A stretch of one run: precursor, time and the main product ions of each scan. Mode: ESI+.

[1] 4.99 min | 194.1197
135.044 999
107.051 458
147.092 88
154.107 81
136.051 74
141.066 70
164.070 65
141.139 42

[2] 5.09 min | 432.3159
203.146 999
90.975 943
242.924 818
363.961 666
76.040 624
93.069 610
292.842 596
109.103 582
173.140 582
157.099 569
125.923 555
322.263 555
320.033 541
339.268 541
385.133 527
392.032 527
201.168 513
257.190 513
404.833 513
414.299 513
189.129 500
214.167 500
223.150 500
357.275 500
415.064 500
92.057 485
159.115 472
216.183 472
233.188 472
396.954 472
203.179 444
230.916 444
158.964 430
329.108 430
316.916 416
318.208 416

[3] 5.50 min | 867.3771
453.172 999
454.177 469
455.169 145
437.188 107
460.867 102
863.447 99
456.186 82
278.115 81
852.956 81
707.405 77
171.082 76
187.141 74
595.316 74
364.238 72
120.084 71
226.128 71
773.359 71
310.111 69
365.232 69
276.005 67
461.069 67
102.078 66
682.371 66
84.048 64
600.941 64
858.959 64
357.998 63
486.272 63
158.964 61
461.233 61
793.693 61
245.129 59
460.960 59
527.816 59
747.395 59
188.916 58

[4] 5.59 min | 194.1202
135.045 999
107.051 280
136.048 176
149.017 80
135.091 70
123.098 67
117.068 66
170.963 60
150.101 49
192.119 49
98.987 43
124.038 32

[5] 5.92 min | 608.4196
357.279 999
358.283 241
449.257 171
431.250 123
467.267 118
450.260 66
432.252 62
394.263 61
403.271 55
339.270 46
468.269 42
359.283 41
261.184 33
247.170 32
413.235 27
340.272 23
412.274 23
215.188 22
403.775 22
243.213 21

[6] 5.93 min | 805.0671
415.283 999
416.286 215
433.294 155
357.281 42
434.297 37
608.421 27
417.290 27

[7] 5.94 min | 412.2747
357.280 999
358.284 264
149.134 167
215.182 138
395.231 123
147.119 95
221.154 88
247.173 86
201.165 83
161.135 80
301.217 77
109.103 75
135.120 66
121.102 65
181.126 60
175.149 58
243.212 57
321.257 55
189.166 50
209.152 49
275.202 49
107.086 48
119.089 47
339.269 45
223.167 44
229.197 43
340.282 40
249.187 39
289.216 33
397.272 33
131.084 32
359.276 32
207.140 30
396.235 29
177.163 28
203.182 28

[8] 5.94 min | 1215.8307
823.539 999
824.543 471
829.556 164
825.545 134
437.264 82
431.258 45
826.545 33
830.557 26

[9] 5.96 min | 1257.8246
473.242 999
475.240 347
474.245 235
476.240 75
865.527 70
830.550 32

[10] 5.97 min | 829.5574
437.265 999
437.194 227
438.267 217
415.283 124
439.274 82
829.551 79
438.197 65
439.202 34
184.073 30
357.286 27
757.523 26
758.518 24
416.290 22
478.292 22

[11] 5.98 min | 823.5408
823.533 999
437.264 267
627.892 172
449.250 129
415.279 117
431.257 77
84.084 68
357.276 65
437.192 60
110.073 50
739.599 49
281.142 46
631.884 45
566.317 42
627.388 41
375.180 40
628.401 40
628.903 40
183.153 40
379.217 40
628.364 39
648.395 39
604.351 38
628.067 36
725.571 36
821.817 36
425.157 35
821.525 35
429.215 34
430.210 34
429.253 32
430.999 31
450.259 31
805.445 29
415.224 28
416.288 28

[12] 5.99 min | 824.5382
437.264 999
824.542 314
449.260 272
431.242 229
437.191 160
450.258 136
627.889 135
467.278 128
628.397 80
468.266 78
432.286 76
609.381 75
415.284 70
186.886 54
348.909 54
769.076 53
438.269 52
256.132 48
614.314 48
119.088 47
449.217 47
627.391 46
779.224 45
610.382 44
530.252 41
428.324 40
647.400 40
668.654 40
432.248 39
473.270 39
444.334 38
289.153 37
261.188 36
452.268 36
733.656 36
357.279 35

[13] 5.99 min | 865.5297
473.236 999
475.235 665
474.249 327
437.279 266
80.951 205
476.240 165
438.269 135
788.794 97
415.282 95
567.247 93
162.097 87
261.224 87
441.226 87
455.257 84
438.217 82
498.198 80
796.049 76
357.294 74
517.250 74
243.033 68
806.036 68
599.154 65
431.237 63
432.966 63
120.080 61
639.323 59
785.435 57
346.159 55
437.524 55
446.247 55
158.961 53
547.260 53
633.333 53
754.223 53
824.539 53
421.257 51

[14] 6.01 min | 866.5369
473.240 999
475.240 617
474.247 489
437.267 337
438.264 322
476.267 212
415.268 183
573.243 180
845.513 165
842.484 154
479.290 144
601.195 144
659.178 144
474.338 136
80.950 123
617.064 120
745.127 118
237.273 102
640.877 102
547.248 99
310.927 97
696.896 97
128.953 94
337.264 89
625.048 89
576.825 86
414.893 84
455.294 84
729.109 84
477.229 78
846.091 78
846.314 78
557.317 76
706.272 76
672.174 73
645.625 65

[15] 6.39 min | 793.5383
666.479 999
542.488 793
543.494 434
667.488 396
725.560 391
726.548 241
146.984 177
200.954 177
185.081 169
126.058 166
128.957 134
431.984 129
790.656 129
377.241 126
184.078 123
186.081 123
322.265 123
520.503 118
184.066 115
308.908 112
332.923 107
594.772 107
147.988 102
377.211 102
552.795 102
158.961 94
200.933 94
226.955 94
546.199 94
752.443 94
778.901 94
86.095 91
649.497 91
725.320 91
726.180 91
406.094 88

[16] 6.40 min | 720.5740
184.076 999
542.497 350
666.481 275
146.982 145
138.055 59
502.506 51
210.027 49
185.077 46
264.264 46
310.942 46
86.096 44
168.061 39
574.551 37
243.024 36
379.925 36
543.386 33
290.175 31
543.503 31
378.922 31
242.940 29
125.004 28
200.960 28
265.288 28
133.103 26
194.933 26
214.017 26
309.154 24
576.502 24
488.768 24
604.774 24
377.971 23
302.914 22
93.071 22
577.526 22
695.435 22
579.534 21

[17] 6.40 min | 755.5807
184.074 999
146.983 217
226.954 144
755.583 124
695.405 115
696.507 95
168.062 91
697.512 91
158.967 88
696.943 88
190.941 81
336.930 79
357.131 74
688.645 74
247.016 66
320.860 65
433.754 65
661.618 63
574.483 61
123.007 57
397.146 57
573.484 57
740.315 57
542.499 56
546.175 56
575.496 54
551.509 52
666.836 52
394.904 50
644.749 50
577.184 47
725.559 45
335.170 41
698.482 39
630.629 38

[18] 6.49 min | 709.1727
184.075 999
185.079 548
186.080 463
707.162 261
709.163 185
109.103 48
125.001 40
705.583 38
187.084 37
164.928 35
371.216 34
609.178 32
352.913 31
304.951 30
184.932 28
163.911 27
451.320 27
188.993 26
216.913 25
707.540 25
604.128 23
689.309 23
86.095 22
375.214 21
414.810 21
240.125 21
370.892 21

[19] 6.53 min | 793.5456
666.490 999
542.491 886
725.553 812
184.074 501
726.565 488
667.479 430
543.492 294
86.098 220
727.574 175
320.862 114
612.559 113
146.964 94
251.127 84
252.884 84
128.954 82
328.312 82
728.583 82
87.101 76
579.707 74
731.030 74
158.964 72
275.172 72
367.180 67
640.845 64
590.584 62
598.977 62
635.272 61
125.022 59
598.865 59
791.455 59
622.230 57
649.505 57
320.022 55
642.355 55
734.544 55
171.103 54

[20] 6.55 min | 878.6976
878.707 999
725.566 162
666.483 122
683.500 117
404.921 108
644.427 83
284.297 80
820.987 80
126.057 73
741.465 72
283.009 68
336.932 68
126.094 67
140.068 67
200.954 67
493.261 65
683.460 63
430.935 62
294.941 60
473.911 60
127.040 58
543.485 58
606.978 58
90.980 57
305.976 55
559.491 55
738.766 55
740.978 55
836.045 55
660.820 53
686.450 53
741.023 53
694.591 52
749.516 52
805.557 52
809.657 52

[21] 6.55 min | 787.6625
184.075 999
310.929 199
666.492 195
542.496 168
378.918 163
725.561 146
200.952 97
104.106 86
667.485 82
146.987 60
552.005 57
186.083 55
166.128 53
605.542 48
645.608 48
164.994 47
770.039 42
623.442 41
90.976 40
725.455 40
317.073 39
399.076 39
441.238 39
461.452 38
730.150 38
264.272 37
125.002 35
127.111 35
207.128 35
249.059 35
544.500 35
174.955 34
333.969 34
613.665 34
779.113 34
412.782 33

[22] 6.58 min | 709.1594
184.074 999
185.078 323
707.168 260
186.080 189
709.163 60
86.101 39
125.001 37
128.958 27
707.451 23
193.057 22
239.230 22
404.219 22
127.008 21

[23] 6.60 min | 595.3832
595.382 999
185.889 271
252.880 243
184.895 235
200.951 178
320.859 138
456.288 121
323.903 119
346.808 119
121.029 117
438.235 117
457.132 117
222.039 114
260.155 114
120.991 109
193.158 105
321.142 105
504.136 100
122.946 97
243.116 93
355.069 93
136.122 90
420.909 90
518.747 90
172.956 88
338.361 88
296.231 86
337.175 86
419.026 86
184.206 83
319.232 83
330.334 81
342.331 81
78.977 78
262.875 78
127.037 76

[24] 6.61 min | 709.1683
184.075 999
185.079 455
707.170 336
186.078 215
709.160 128
86.097 51
125.002 41
200.954 31
323.110 22

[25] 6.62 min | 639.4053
639.402 999
437.276 136
139.080 119
398.878 117
157.066 110
252.864 110
364.197 105
265.136 102
295.155 102
284.255 97
226.871 85
265.276 85
326.276 85
352.836 85
458.121 85
322.886 78
380.232 78
234.912 76
264.260 76
369.786 71
593.033 68
193.090 63
394.840 63
471.270 63
503.054 58
637.429 56
305.244 51
542.944 51
580.958 51

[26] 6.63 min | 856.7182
292.302 999
658.652 485
670.612 464
666.483 418
184.075 328
725.565 284
659.656 246
280.298 220
200.953 210
293.306 204
795.596 165
446.908 144
677.658 136
264.268 127
854.698 124
854.660 121
676.670 120
310.312 117
794.647 111
378.915 107
384.384 107
514.898 107
542.489 107
838.731 107
242.941 103
660.651 100
671.616 98
283.016 94
794.606 94
647.658 93
96.093 90
275.283 86
186.080 77
543.489 77
352.933 73
582.863 73

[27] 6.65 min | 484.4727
283.266 999
228.234 860
484.469 624
88.076 405
255.230 307
256.262 290
284.267 225
200.205 199
274.281 188
229.235 175
311.300 157
331.132 95
230.234 91
345.241 90
437.268 90
437.214 84
228.202 82
244.221 80
90.977 79
346.240 73
92.062 71
148.937 71
428.186 71
101.062 68
439.241 68
244.851 66
245.049 66
246.246 62
482.377 62
144.988 60
343.121 57
184.890 53
285.895 47
235.098 46
428.985 42
202.133 40

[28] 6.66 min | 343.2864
184.076 999
264.270 741
341.270 707
341.178 188
184.888 158
256.267 152
185.079 141
86.099 135
265.274 128
341.228 124
263.770 92
302.206 87
109.104 79
264.116 79
312.176 77
125.000 75
257.266 75
133.025 70
91.056 66
328.333 64
324.127 62
127.057 60
125.115 56
93.071 47

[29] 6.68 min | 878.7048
878.698 999
336.933 269
666.478 151
200.955 148
226.956 130
695.645 116
750.569 93
204.093 88
404.851 83
292.305 82
725.564 80
182.893 79
526.974 79
538.477 77
405.260 72
789.782 71
812.516 69
515.230 63
542.505 63
696.633 61
741.554 61
336.846 60
617.786 60
726.562 60
271.279 55
369.201 55
484.320 55
709.173 55
767.053 55
332.916 52
392.294 52
694.654 52
727.550 52
816.297 52
833.156 52
216.923 50

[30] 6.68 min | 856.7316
292.301 999
658.647 294
670.609 256
660.657 209
666.492 200
280.302 192
378.913 175
542.502 175
671.609 167
676.652 167
293.304 165
795.599 152
794.617 148
725.557 128
281.308 111
204.088 110
310.308 104
853.667 99
158.965 98
311.311 98
184.077 97
264.273 95
647.650 82
435.198 76
659.662 75
667.492 75
138.056 69
854.675 69
385.387 68
446.887 67
796.595 65
677.646 64
294.337 62
367.368 56
646.641 51
114.092 47

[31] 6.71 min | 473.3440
473.350 999
200.953 166
185.889 99
199.097 80
184.892 75
299.263 75
348.801 75
325.165 69
471.288 69
406.129 62
429.303 62
192.991 60
370.210 60
471.215 60
374.261 52

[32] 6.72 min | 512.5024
256.266 999
283.265 736
257.270 210
284.268 157
88.073 107
284.291 103
228.235 94
174.955 69
257.223 63
82.074 54
181.918 54
500.332 53
128.955 52
274.271 52
120.989 51
275.283 51
258.276 49
293.187 49
106.090 48
318.248 47
243.097 46
265.273 46
145.026 45
243.845 45
274.818 44
90.978 41
311.316 40
375.966 40
509.304 40
371.165 39
473.286 39
443.297 37
437.217 36
190.944 34
376.310 34
359.218 33

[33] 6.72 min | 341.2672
184.076 999
341.263 531
264.271 400
111.080 146
256.262 144
179.113 123
96.087 119
110.109 106
83.048 99
124.999 95
101.079 93
166.064 93
265.274 91
97.098 89
111.117 78
239.162 76
166.167 68
177.165 68
178.166 68
323.319 68
338.346 66
163.145 63

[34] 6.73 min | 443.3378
443.337 999
440.349 93
226.876 90
302.867 84
311.307 75
91.055 71
304.984 67
171.005 60
184.889 60
399.186 60
331.126 58
242.937 56
381.235 37
441.318 37

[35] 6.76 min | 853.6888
292.301 999
794.602 527
795.605 439
853.685 422
280.302 418
658.659 326
670.611 269
184.076 242
293.301 215
378.921 200
671.617 200
310.307 197
676.665 185
666.479 177
725.556 141
660.663 135
646.656 131
446.901 125
851.545 113
158.966 110
86.098 108
659.648 108
838.715 108
667.484 107
264.269 105
384.387 99
447.920 96
726.559 87
121.103 84
839.741 77
666.167 74
722.542 72
167.129 71
366.108 71
599.286 71
815.427 69

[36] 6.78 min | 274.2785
106.088 999
203.068 504
255.174 449
234.156 422
186.218 385
272.260 385
230.142 330
102.094 321
212.242 321
120.061 312
233.108 293
272.114 275
232.107 257

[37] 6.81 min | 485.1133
485.112 999
228.239 409
330.855 376
255.239 324
438.271 318
158.972 311
148.001 298
80.945 292
289.199 292
295.131 285
312.294 272
184.077 260
482.790 260
188.148 246
90.977 240
445.274 221
218.018 214
246.247 214
267.045 208
242.849 195
482.310 188
420.303 182
282.002 175
204.104 162
437.272 162

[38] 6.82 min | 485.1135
485.115 999
437.275 362
283.260 159
483.291 151
427.261 129
185.892 124
256.260 104
243.220 102
257.265 99
332.278 97
439.425 97
200.205 94
315.164 94
331.151 94
416.936 94
409.832 92
277.179 89
355.068 89
127.111 87
221.122 84
251.127 82
483.473 82
184.893 79
253.138 77
80.946 74
225.061 72
347.200 69
188.069 67
482.466 62
482.433 59
214.008 55
348.917 55

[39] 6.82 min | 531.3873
531.385 999
283.265 232
90.977 224
200.957 122
252.873 112
158.965 106
226.945 90
284.269 82
311.295 78
123.034 74
190.924 68
91.982 67
235.135 63
109.037 60
257.949 59
463.309 59
255.250 58
449.217 54
111.119 51
148.091 50
187.088 50
277.034 50
155.109 48
374.314 48
415.170 48
168.918 46
310.840 43
318.871 43
345.170 43
376.251 43
419.786 43
444.761 43
245.892 42
471.312 39
529.244 37
167.007 32

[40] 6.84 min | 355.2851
355.282 999
265.271 381
184.076 272
115.057 208
264.270 193
90.979 147
89.006 127
123.113 117
119.055 112
284.294 109
298.234 109
217.050 104
235.203 102
80.945 99
301.213 97
143.090 94
97.106 89
159.084 89
124.998 84
91.022 74
105.038 74
242.845 74
255.066 64
101.059 53

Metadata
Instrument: maXis
Sample: time: 72 h anaerobic incubation; strain: Clostridiales bacterium 4_1_37FAA; run type: medium control; medium: fecal culture medium with bile salts; method: polar C18 reverse phase, positive ESI, maXis Q-ToF; extract: methanol
Study: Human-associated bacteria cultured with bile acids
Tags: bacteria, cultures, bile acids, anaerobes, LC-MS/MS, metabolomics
